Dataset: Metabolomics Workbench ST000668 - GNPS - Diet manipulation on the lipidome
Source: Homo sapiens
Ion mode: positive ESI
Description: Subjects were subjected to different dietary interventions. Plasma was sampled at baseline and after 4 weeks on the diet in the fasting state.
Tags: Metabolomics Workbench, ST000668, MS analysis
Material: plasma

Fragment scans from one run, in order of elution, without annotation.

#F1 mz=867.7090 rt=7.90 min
mz,intensity
184.0719,19
261.2190,2
277.2147,4
573.4874,6
589.4798,10
611.4647,12
638.5814,5
762.5743,10
795.6700,3
813.6824,100
821.6475,40
849.6931,3
867.7053,50

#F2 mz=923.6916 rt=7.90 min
mz,intensity
611.4655,1
813.6828,5
821.6474,2
854.7267,3
867.7064,4
877.7249,14
907.7004,100
923.6954,20

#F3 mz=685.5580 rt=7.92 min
mz,intensity
135.1172,1
147.1176,3
161.1319,2
175.1491,2
215.1800,1
229.1940,2
243.2110,1
259.2444,2
273.2578,2
287.2762,3
290.2108,4
308.2201,31
317.2083,2
367.3338,8
369.3514,100
370.3519,3
413.2612,3
570.4858,16
611.5074,1
646.5555,9
676.5665,50
685.5598,6

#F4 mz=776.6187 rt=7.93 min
mz,intensity
184.0721,9
287.2719,3
308.2220,4
317.2096,3
335.2234,2
367.3351,23
369.3508,100
370.3524,51
570.4869,6
645.5447,4
646.5434,4
663.5625,6
670.5645,5
676.5595,23
685.5563,4
698.5676,4
698.6039,9
704.5779,6
722.5862,3
739.6148,48
759.6160,3
776.6270,33

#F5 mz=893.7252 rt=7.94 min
mz,intensity
184.0723,34
277.2174,2
599.5021,3
604.5991,1
611.4637,5
615.4973,6
769.6580,5
787.5901,1
787.6660,100
840.6491,20
893.7202,30

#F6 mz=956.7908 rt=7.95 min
mz,intensity
179.1432,2
261.2204,2
277.2150,9
317.2470,1
339.2874,2
351.2482,2
573.4823,2
589.4819,3
599.5012,26
611.4646,38
615.4968,37
629.4771,2
787.6648,3
849.6891,1
867.7047,18
875.7083,9
893.7216,100
902.7438,6
903.7425,7
921.7457,2
928.7514,33
956.7852,19

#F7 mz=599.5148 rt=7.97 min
mz,intensity
59.0623,56
59.0898,1
149.0217,6
167.0331,2
191.0678,1
195.0973,6
209.0806,2
279.1567,3
313.2721,12
369.3498,34
370.3605,2
371.3552,2
391.2854,8
551.5042,41
563.4409,100
586.5164,47
599.5118,41

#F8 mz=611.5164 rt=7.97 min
mz,intensity
59.0618,5
149.0226,4
195.0982,8
209.0781,3
231.1004,1
257.2323,2
313.2711,18
341.2966,2
369.3510,36
371.3538,2
391.2815,6
391.3103,1
551.5049,41
551.5445,1
563.4408,100
563.4839,3
586.5184,68
599.5128,67

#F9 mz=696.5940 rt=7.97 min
mz,intensity
161.1301,3
195.0992,4
275.1986,4
293.2112,9
295.2272,6
311.2164,4
313.2733,9
367.3343,95
369.3509,84
370.3521,5
391.2851,7
551.5006,45
563.4386,100
581.5443,3
586.5171,46
599.5123,59
611.4578,6
611.5114,7
643.5392,5
661.5494,13
679.5618,8
696.5850,56

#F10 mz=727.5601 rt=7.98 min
mz,intensity
147.1153,2
161.1324,2
175.1488,1
243.2085,2
259.2418,2
287.2749,2
301.2155,3
319.2252,1
359.2180,2
367.3365,4
369.3506,100
370.3547,1
537.4318,2
551.5071,1
563.4440,3
586.5131,2
599.5120,2
669.5569,9
687.5706,7
696.5901,4
722.6061,21
727.5629,38

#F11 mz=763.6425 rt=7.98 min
mz,intensity
59.0619,3
184.0722,30
185.0749,5
243.2073,2
287.2683,2
301.2127,2
341.2062,4
359.2155,5
367.3336,4
369.3501,83
370.3528,3
535.4458,1
537.4236,3
551.4963,2
563.4412,4
586.5167,3
669.5586,10
687.5721,8
696.5905,6
722.5071,2
722.6044,25
727.5604,100

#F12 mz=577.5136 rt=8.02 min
mz,intensity
135.1153,1
147.1157,2
149.1311,1
161.1318,2
175.1487,1
187.1312,1
203.1797,1
215.1787,1
233.2238,2
243.2118,2
257.2241,1
259.2421,1
287.2706,1
313.2855,1
369.3506,100
370.3522,10
371.3584,4
541.4782,9
555.4761,2
572.4994,13
577.5157,30

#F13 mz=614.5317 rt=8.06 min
mz,intensity
313.2720,12
314.2780,1
339.2878,12
341.2936,1
355.2824,3
369.3501,8
425.3621,3
453.3940,4
577.5174,100
579.5227,13
595.5256,1
612.5544,12
614.5372,9

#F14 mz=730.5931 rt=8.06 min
mz,intensity
147.1152,2
313.2732,8
314.2747,3
327.2550,2
339.2872,9
340.2934,2
341.2946,2
355.2846,7
367.3341,3
369.3505,48
370.3534,2
383.3216,5
425.3647,7
453.3913,11
577.5171,100
578.5226,2
579.5253,33
595.5164,3
612.5536,11
614.4644,2
614.5369,18
730.5837,41

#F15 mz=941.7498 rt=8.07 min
mz,intensity
184.0723,12
369.3507,4
577.5152,7
579.5198,2
612.5530,1
614.5334,2
730.5859,8
756.5518,2
774.6368,100

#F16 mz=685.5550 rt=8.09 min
mz,intensity
147.1165,4
161.1313,4
243.2086,4
257.2282,3
275.2007,4
293.2102,15
311.2216,4
317.2094,8
339.2874,59
355.0732,3
367.3351,13
369.3502,86
383.3318,3
430.0864,4
603.5331,100
621.5453,5
638.5708,33
659.5621,10
661.5534,13
679.5199,4
679.5654,18
685.5526,20

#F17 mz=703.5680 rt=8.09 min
mz,intensity
147.1157,5
184.0734,8
243.2112,5
293.2110,8
311.2216,3
317.2096,14
335.2197,8
339.2884,28
359.0285,4
360.0291,5
367.3354,8
369.3509,100
429.0912,5
430.0840,6
603.5338,60
638.5693,22
659.5696,4
661.5522,9
679.5666,12
685.2041,25
685.5535,24
703.5630,62

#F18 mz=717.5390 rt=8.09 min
mz,intensity
161.1334,5
184.0728,17
287.2716,6
311.2209,4
317.2103,14
335.2213,5
339.2891,23
360.0273,4
367.3344,7
369.3503,100
370.3556,9
429.0897,6
430.0861,5
603.5343,57
638.5673,18
661.5524,8
679.5303,9
679.5658,10
685.1985,31
685.5474,18
703.5637,96
717.5400,84

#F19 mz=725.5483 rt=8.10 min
mz,intensity
184.0720,9
317.2121,8
335.2203,3
339.2855,10
349.1982,8
357.1995,7
367.3348,4
368.3452,4
369.3513,63
370.3521,14
371.3542,4
383.3312,3
578.5206,5
603.5303,36
638.5698,13
661.5507,6
679.5626,8
685.1989,17
685.5571,17
703.5599,64
717.5372,100
725.5457,93

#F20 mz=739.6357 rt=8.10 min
mz,intensity
135.1166,4
147.1166,4
161.1320,4
317.2106,5
335.2202,4
357.2040,7
368.3373,3
369.3512,90
370.3548,100
371.3583,4
550.4935,3
578.5202,4
603.5333,14
638.5667,5
685.2006,7
685.5540,6
686.5540,4
703.5633,28
704.5682,8
717.5411,45
725.5454,76
725.6194,12

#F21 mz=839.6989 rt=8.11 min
mz,intensity
184.0725,27
369.3502,2
370.3536,3
703.5644,1
704.5699,1
717.5453,2
725.5493,5
739.6091,16
761.5972,100
839.6970,69

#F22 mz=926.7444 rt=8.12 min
mz,intensity
184.0728,9
277.2163,7
369.3503,1
597.4927,1
599.4987,2
601.5129,1
609.4485,2
611.4651,4
613.4762,1
615.4958,31
627.4586,19
725.5436,2
739.6115,7
761.5971,43
771.6078,2
780.6104,1
839.6235,5
839.6956,62
873.6888,2
891.7020,15
909.7162,80
926.7346,100

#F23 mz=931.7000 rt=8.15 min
mz,intensity
184.0730,52
602.5222,2
614.4838,2
616.5024,1
617.5074,1
618.5156,2
795.6701,4
813.6835,100
878.7280,4
896.7382,17
931.6995,74

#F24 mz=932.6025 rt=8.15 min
mz,intensity
219.1733,2
595.4724,10
601.5154,1
602.5220,2
603.5328,2
613.4792,4
614.4862,2
615.4979,1
616.5027,1
617.5117,2
618.5165,2
795.6673,1
797.6599,2
813.6821,26
851.7106,2
876.5545,1
878.7303,5
879.7430,100
896.7381,14
897.7479,16

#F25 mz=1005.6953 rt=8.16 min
mz,intensity
219.1735,8
255.1366,6
311.1991,12
367.2634,2
423.3249,1
595.4692,10
603.5331,3
613.4800,3
617.5125,2
797.6662,2
813.6797,7
820.4864,4
851.7103,2
876.5526,7
879.7418,100
896.7403,4
897.7503,15
931.6980,22
932.6124,12
932.6997,52
932.7822,16
1005.7019,40

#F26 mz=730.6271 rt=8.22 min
mz,intensity
135.1158,2
147.1163,2
149.0595,1
161.1319,3
175.1473,2
203.1775,1
205.1959,1
229.1936,1
233.2257,1
243.2110,2
259.2440,1
367.3326,1
369.3518,100
370.3585,1
383.3261,1
419.3515,22
475.4133,26
531.4774,4
541.4614,2
548.5028,18
558.4894,7
595.5034,3

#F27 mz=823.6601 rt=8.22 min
mz,intensity
369.3512,25
370.3558,4
371.3575,1
419.3514,2
475.4148,4
548.5019,3
558.4887,2
640.6010,5
687.5792,1
697.5931,1
705.5811,2
720.6193,1
723.5825,1
730.5903,5
730.6248,3
740.5269,1
740.6200,18
755.5139,1
755.6309,29
764.5904,17
788.6424,1
823.6660,100

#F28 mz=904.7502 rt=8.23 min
mz,intensity
536.4008,1
562.4167,1
573.4872,2
575.5003,1
577.5195,3
587.4648,2
589.4794,1
591.4940,2
613.4803,5
652.5993,12
755.6213,1
764.5916,2
776.5914,22
811.6794,2
823.6626,11
835.6674,100
851.7137,6
869.7195,13
887.7245,2
904.7556,31

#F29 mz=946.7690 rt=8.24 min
mz,intensity
277.2161,5
577.5177,7
587.4650,3
601.5168,4
603.5328,6
611.4653,6
613.4818,10
617.5113,14
627.4608,6
629.4761,7
652.5991,5
776.5922,10
811.6816,5
823.6685,4
835.6645,47
851.7116,12
869.7188,18
893.7242,9
895.7352,11
904.7539,40
911.7301,16
946.7689,100

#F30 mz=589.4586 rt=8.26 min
mz,intensity
147.1157,3
149.1304,1
161.1318,2
175.1483,2
189.1621,1
199.1333,2
215.1777,1
221.1150,1
229.2025,1
233.2255,1
243.2079,2
247.2404,1
257.2257,1
259.2410,2
287.2701,1
369.3507,100
383.3320,4
567.4841,1
584.5005,13
589.4556,18

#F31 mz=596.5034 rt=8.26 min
mz,intensity
147.1161,2
149.1315,1
161.1321,2
175.1483,2
199.1298,2
203.1797,1
211.1330,3
215.1794,1
221.1135,4
229.1963,1
233.2277,1
243.2098,2
245.2245,1
257.2261,2
259.2405,1
287.2726,2
369.3510,100
370.3555,1
383.3287,4
584.4981,15
589.4579,23
596.5026,5

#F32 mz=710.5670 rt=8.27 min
mz,intensity
147.1160,2
161.1311,2
175.1467,1
243.2099,3
259.2397,1
287.2715,2
291.1949,2
309.2043,5
369.3507,100
370.3545,2
381.3471,2
577.5134,2
579.5320,14
584.5077,3
589.4590,7
596.5007,2
612.5332,3
625.5294,2
675.5573,1
677.5470,6
694.5734,35
710.5704,13

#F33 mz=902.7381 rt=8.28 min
mz,intensity
184.0728,10
369.3502,2
517.3890,3
519.4037,2
573.4861,5
575.5016,2
577.5189,1
585.4456,3
587.4667,3
589.4783,3
611.4637,5
613.4815,5
629.4738,2
694.5714,2
710.5715,2
743.5809,3
815.6890,1
816.6658,100
849.6942,4
867.7042,23
885.7122,7
902.7399,53

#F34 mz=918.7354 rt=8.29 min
mz,intensity
573.4861,11
575.5013,7
577.5160,10
585.4500,5
587.4626,9
589.4803,5
603.4542,3
611.4624,12
613.4807,9
627.4572,3
629.4752,5
645.4686,4
743.5836,8
816.6646,71
849.6936,9
867.7037,47
883.7039,11
885.7126,14
901.7087,9
902.6170,3
902.7404,100
918.7391,96

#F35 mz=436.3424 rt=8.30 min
mz,intensity
59.0676,2
71.0855,3
71.0923,3
149.0231,100
167.0340,3
191.0744,7
391.2816,20
391.3049,5
436.3469,26

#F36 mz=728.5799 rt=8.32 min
mz,intensity
351.2147,4
367.3357,4
369.3512,19
698.6068,3
719.5571,100
728.5758,31

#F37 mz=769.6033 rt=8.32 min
mz,intensity
59.0626,4
147.1168,2
161.1311,2
243.2108,2
259.2436,2
291.1929,1
351.2137,2
367.3347,8
369.3509,45
370.3547,3
385.3445,1
698.6088,3
709.4945,1
711.5545,1
719.5569,100
726.2375,1
728.5766,86
728.6575,3
769.6034,64

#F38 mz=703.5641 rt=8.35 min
mz,intensity
147.1158,1
161.1310,2
184.0719,7
262.2515,6
291.1933,2
309.2033,3
334.2106,2
335.2187,4
367.3281,1
369.3505,46
370.3530,4
371.3575,2
383.3692,1
550.6278,31
572.4971,3
598.5895,2
616.6015,17
634.5079,13
634.6161,4
669.5799,8
677.5573,18
703.5624,100

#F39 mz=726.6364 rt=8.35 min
mz,intensity
147.1151,1
184.0737,7
262.2510,3
309.2042,2
317.2096,1
335.2184,7
367.3336,3
369.3517,31
370.3546,3
371.3579,2
381.3471,2
550.6289,17
572.5061,1
616.5999,10
634.5053,8
634.6134,2
669.5447,1
669.5711,3
677.4996,3
677.5488,11
703.5632,100
726.6324,36

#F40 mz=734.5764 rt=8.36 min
mz,intensity
147.1153,2
161.1306,2
184.0719,4
243.2114,2
295.2262,2
335.2214,4
367.3350,4
369.3506,100
370.3530,2
381.3488,2
541.4534,2
550.6266,12
616.5977,7
634.5059,4
634.6138,1
663.5791,2
669.5700,2
677.5522,8
703.5610,73
726.5449,10
726.6311,48
734.5778,36

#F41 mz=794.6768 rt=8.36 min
mz,intensity
184.0725,3
264.2642,2
367.3362,2
369.3504,47
370.3535,2
479.3734,2
550.6259,3
550.6439,2
616.6038,2
634.5178,2
669.5665,2
677.5377,4
703.5599,25
704.5704,2
707.5800,2
708.6306,1
726.5507,6
726.6335,13
734.5699,24
742.5466,9
742.6299,100
794.6817,38

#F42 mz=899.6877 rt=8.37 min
mz,intensity
184.0727,11
185.0769,2
742.6349,2
771.6474,3
784.6760,1
800.0822,1
802.6861,100
806.5620,5
806.6769,11
899.6876,29

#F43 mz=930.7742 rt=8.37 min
mz,intensity
184.0724,3
277.2156,5
599.5005,2
601.5143,8
603.5306,3
611.4642,14
613.4794,6
614.4850,2
615.4933,3
617.5112,13
771.6365,4
794.6871,2
802.6846,100
806.5563,3
806.6799,11
811.6005,2
837.6893,3
877.7217,10
895.7358,68
899.6883,58
913.7379,6
930.7695,86

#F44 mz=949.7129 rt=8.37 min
mz,intensity
277.2162,8
599.5005,4
601.5181,14
603.5306,6
604.5371,3
611.4648,21
613.4797,11
615.4913,5
617.5109,21
632.4960,3
802.6830,70
806.6793,8
837.6948,4
877.7194,15
895.7332,87
896.7372,4
899.6896,44
913.7432,7
914.7460,4
930.6832,5
930.7667,100
949.7091,50

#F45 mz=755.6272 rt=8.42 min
mz,intensity
59.0626,20
161.1307,1
233.2251,1
243.2092,1
259.2409,1
287.2729,1
367.3362,2
368.1771,1
369.3517,46
370.3542,16
371.3547,2
385.3460,1
481.3895,1
702.5619,1
714.6006,18
720.5574,1
724.5291,4
724.6198,12
737.5300,3
737.6129,25
753.2216,1
755.6285,100

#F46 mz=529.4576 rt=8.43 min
mz,intensity
57.0714,17
119.0494,5
147.0413,26
165.0527,66
203.1086,11
221.1154,71
259.1691,42
277.1767,7
449.2753,5
449.3142,14
449.3392,55
529.4548,100

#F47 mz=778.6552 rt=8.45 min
mz,intensity
301.2151,3
319.2250,4
355.2815,3
367.3344,3
369.3503,100
370.3537,5
371.3581,3
477.3557,3
479.3712,29
505.3850,11
535.4468,5
537.4281,5
577.5186,3
603.5318,8
636.6241,2
654.5646,9
654.6326,5
687.5662,11
722.5902,58
743.6216,4
761.6246,7
778.6498,76

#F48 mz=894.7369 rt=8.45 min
mz,intensity
369.3488,23
477.3554,2
479.3715,23
505.3877,9
535.3970,5
549.4847,11
561.4500,4
577.5117,3
587.4639,4
589.4834,3
603.5309,11
615.4965,3
654.5632,3
687.5635,5
719.5788,5
722.6016,19
743.6206,3
761.6240,5
778.6494,66
843.7039,4
859.6967,3
894.7341,100

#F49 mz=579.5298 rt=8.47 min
mz,intensity
57.0710,8
163.1149,26
211.1429,29
235.1682,15
277.2151,100
277.2279,33

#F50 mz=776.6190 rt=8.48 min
mz,intensity
184.0722,1
191.1020,1
263.1273,1
264.2661,4
317.2098,4
335.2193,2
339.2905,3
341.3035,3
351.2141,2
367.3357,1
369.3488,20
579.5322,9
586.5905,2
604.5991,20
605.5474,11
622.6098,3
632.4709,6
640.5812,3
685.5529,9
702.5469,1
720.5594,100
776.6179,34

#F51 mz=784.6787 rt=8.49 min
mz,intensity
88.1124,21
184.0721,12
264.2672,3
317.2097,4
335.2206,2
339.2899,2
341.3045,4
348.2198,2
369.3502,19
439.3740,2
493.3818,2
579.5323,9
586.5923,2
604.5993,18
605.5510,12
622.6062,3
632.4719,6
640.5839,5
685.5529,10
720.5616,100
776.6153,59
784.6794,65

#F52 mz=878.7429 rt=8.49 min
mz,intensity
184.0730,24
369.3506,5
491.3730,3
549.4853,20
561.4510,8
579.5349,3
587.4650,10
589.4784,6
601.5181,3
604.6006,8
605.5512,4
615.4970,12
685.5538,4
719.5809,13
720.5612,40
776.6170,21
784.5806,27
784.6788,38
825.6734,9
842.6638,78
843.7070,26
878.7428,100

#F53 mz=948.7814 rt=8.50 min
mz,intensity
575.5004,13
577.5170,6
589.4836,6
599.5007,11
601.5153,7
603.5339,6
611.4691,8
613.4815,20
615.4943,9
617.5118,10
627.4572,5
629.4772,7
631.4933,5
745.5943,12
869.7213,15
875.7085,5
893.7178,28
904.7594,21
911.7294,22
920.7510,73
928.7565,100
948.7823,74

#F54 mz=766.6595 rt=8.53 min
mz,intensity
287.2706,1
369.3496,29
370.3556,3
467.3700,18
493.3864,25
577.5156,14
698.6050,4
739.6321,100
766.6517,66

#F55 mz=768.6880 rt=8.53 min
mz,intensity
88.1131,32
184.0732,1
369.3503,16
370.3527,2
467.3707,27
468.3735,2
469.3775,1
491.7990,1
493.3850,37
494.3893,2
495.3948,3
577.5156,27
578.5154,1
579.5211,1
698.6064,3
739.5427,1
739.6283,67
749.6292,1
766.6520,63
768.6799,100

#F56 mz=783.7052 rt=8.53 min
mz,intensity
102.1278,5
184.0726,3
369.3480,9
370.3579,1
467.3716,15
468.3809,2
469.3789,2
493.3881,19
494.3849,2
494.4109,1
495.3940,2
577.5154,16
579.5316,2
605.5617,1
698.6011,2
739.6315,46
766.5697,1
766.6494,41
768.6808,100
783.7001,18

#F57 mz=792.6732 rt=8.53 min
mz,intensity
184.0743,1
265.2510,1
369.3507,3
467.3723,4
468.3702,1
491.3743,1
493.3877,69
494.3914,1
495.3956,1
519.4022,9
577.5190,6
579.5230,1
603.5331,20
739.6312,15
766.6531,14
768.6808,35
775.6413,2
783.5674,4
783.6537,4
783.6955,6
792.6689,100

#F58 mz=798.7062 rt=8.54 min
mz,intensity
102.1280,3
184.0712,2
265.2510,2
369.3447,2
391.2829,2
467.3714,2
491.3677,2
493.3875,97
495.4019,2
519.4024,13
577.5162,7
603.5331,35
739.6311,12
766.6490,10
768.6819,27
775.6437,3
783.5714,3
783.6896,7
792.6678,100

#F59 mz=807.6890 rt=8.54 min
mz,intensity
59.0616,2
184.0712,3
265.2452,2
391.2848,2
467.3674,3
491.3676,2
493.3861,79
495.3993,2
519.4009,10
577.5176,10
603.5309,29
626.5116,2
739.6301,8
766.6535,8
768.6824,24
775.6346,2
783.5748,2
783.7127,2
792.6068,2
792.6667,100
798.6266,29
798.6802,8

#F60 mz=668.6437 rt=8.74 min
mz,intensity
155.1420,2
239.2378,1
264.2672,3
282.2776,5
300.2875,4
318.2989,2
355.2839,6
368.3868,1
369.3478,3
383.3141,39
411.3436,4
439.3763,21
467.4076,95
495.4382,19
523.4781,1
632.6287,3
633.5795,7
650.6415,30
654.5151,1
656.5795,100
668.6527,71

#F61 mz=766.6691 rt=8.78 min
mz,intensity
88.1134,35
243.2122,1
287.2723,1
293.2101,1
367.3402,1
369.3507,23
370.3536,1
383.3675,1
645.5583,1
663.5681,1
677.5840,1
679.5658,1
696.5854,1
712.5975,5
737.6179,49
766.6691,100

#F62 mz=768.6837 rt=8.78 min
mz,intensity
88.1138,24
89.1164,1
369.3512,5
467.3728,1
677.5875,1
712.6036,1
737.6179,14
766.2197,1
766.6694,44
768.6843,100

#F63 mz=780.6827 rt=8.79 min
mz,intensity
102.1283,13
369.3513,2
467.3764,1
479.3754,1
737.6180,8
766.6696,27
768.6080,2
768.6840,100
780.6830,33
